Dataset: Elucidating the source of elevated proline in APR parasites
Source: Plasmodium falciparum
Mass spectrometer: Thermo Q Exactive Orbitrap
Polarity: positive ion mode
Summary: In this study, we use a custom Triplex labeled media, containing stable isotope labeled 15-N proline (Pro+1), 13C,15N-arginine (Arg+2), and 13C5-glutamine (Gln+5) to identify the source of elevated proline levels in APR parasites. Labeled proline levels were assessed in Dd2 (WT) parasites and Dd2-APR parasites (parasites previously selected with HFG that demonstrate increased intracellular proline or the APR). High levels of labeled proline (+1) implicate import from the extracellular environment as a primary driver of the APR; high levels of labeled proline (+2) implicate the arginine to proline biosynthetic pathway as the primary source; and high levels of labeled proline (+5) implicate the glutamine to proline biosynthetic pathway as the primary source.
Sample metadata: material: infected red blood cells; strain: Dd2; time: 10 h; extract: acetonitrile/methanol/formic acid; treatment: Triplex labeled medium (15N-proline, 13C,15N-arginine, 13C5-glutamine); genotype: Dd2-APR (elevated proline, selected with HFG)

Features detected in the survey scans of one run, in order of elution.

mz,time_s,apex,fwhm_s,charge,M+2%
79.611,330,2.6e5,2,-,-
79.946,330,1.9e5,6,-,-
91.054,330,4.8e5,2,1,-
79.388,330,4.5e5,6,-,-
573.489,330,4.3e5,5,1,-
726.508,330,2.8e5,6,-,-
79.500,330,1.8e5,4,-,-
77.038,331,6.8e5,2,-,-
563.504,331,1.8e5,5,1,-
76.721,331,1.8e5,2,-,-
214.101,331,1.8e5,5,-,-
131.930,331,2.4e5,1,-,-
702.508,331,8.3e5,6,1,-
83.081,331,2.9e5,6,-,-
77.038,332,5.8e5,2,-,-
713.496,332,2.7e5,7,-,-
91.052,332,2.3e5,2,-,-
700.492,332,6.1e5,5,1,-
706.531,332,2.9e5,6,-,-
91.054,332,6.9e5,2,-,-
689.496,332,6.0e5,6,-,-
354.410,332,3.0e5,5,1,-
686.477,333,8.7e5,5,1,-
214.080,333,2.0e5,6,-,-
263.074,333,3.5e5,11,-,-
676.493,333,3.4e5,6,1,-
332.401,333,2.4e5,3,-,-
91.054,333,6.5e5,3,-,-
688.492,334,1.3e6,6,-,-
662.477,334,6.0e5,5,1,-
549.489,334,3.8e5,5,-,-
214.101,334,1.9e5,3,-,-
664.492,334,1.8e5,4,-,-
361.274,334,1.7e5,8,-,-
337.274,334,6.3e5,5,1,6
91.052,334,2.0e5,3,-,-
319.162,335,3.9e5,8,-,-
328.322,335,5.2e5,6,1,-
631.164,335,1.9e5,18,-,-
111.020,335,4.8e5,1,-,-
89.507,335,3.5e5,3,-,-
110.522,335,2.5e5,2,-,-
760.586,335,3.1e5,4,-,-
374.342,335,2.3e5,6,1,-
77.038,336,6.6e5,42,-,-
214.173,336,2.4e5,11,-,-
758.570,336,4.2e5,4,1,-
657.205,336,3.9e5,12,-,-
754.538,336,3.3e5,8,1,-
788.545,336,3.2e5,7,-,-
335.259,336,2.0e5,5,-,-
633.177,337,3.9e5,12,-,-
314.306,337,3.5e5,7,-,-
756.554,337,3.3e5,4,1,-
309.327,337,2.8e5,5,1,-
214.080,337,2.1e5,28,-,-
142.004,337,2.3e5,37,-,-
256.300,337,1.8e5,6,-,-
262.181,337,2.2e5,8,-,-
632.172,337,8.2e5,12,-,-
368.121,337,4.5e5,8,-,-
298.347,337,4.1e5,6,-,-
258.109,337,2.9e5,5,-,-
621.303,337,2.1e5,6,1,-
786.529,337,2.1e5,6,1,-
730.539,338,1.4e6,4,1,-
186.222,338,9.6e5,7,-,-
583.326,338,2.9e5,4,1,-
629.310,338,1.8e5,4,-,-
314.342,338,1.7e5,6,-,-
444.406,338,6.0e5,6,1,-
603.295,338,2.2e5,6,-,-
369.429,338,2.1e5,13,-,-
599.321,339,3.9e5,5,1,-
581.310,339,1.1e6,5,1,-
616.125,339,1.8e5,5,-,-
301.294,339,7.9e5,6,-,-
328.916,339,4.8e5,1,-,-
305.900,339,3.7e5,1,-,-
372.348,339,3.4e5,6,-,-
318.887,339,2.8e5,2,-,-
399.252,339,1.9e5,14,-,-
112.018,339,1.8e5,1,-,-
205.018,339,1.8e5,2,-,-
224.012,339,1.7e5,4,-,-
346.311,339,9.5e5,6,-,-
760.514,339,2.2e5,6,-,-
270.316,340,8.9e5,10,1,-
388.255,340,3.3e5,8,1,-
762.530,340,2.8e5,6,-,-
669.181,340,2.3e5,5,1,-
286.311,340,6.4e5,6,1,-
684.165,340,4.5e5,22,1,13
281.296,340,2.7e5,5,1,-
214.082,340,1.7e5,18,-,-
166.073,340,1.2e6,5,-,-
268.275,340,2.2e5,5,-,-
358.369,341,9.2e5,5,1,-
368.426,341,7.4e5,13,-,-
244.207,341,2.5e5,5,-,-
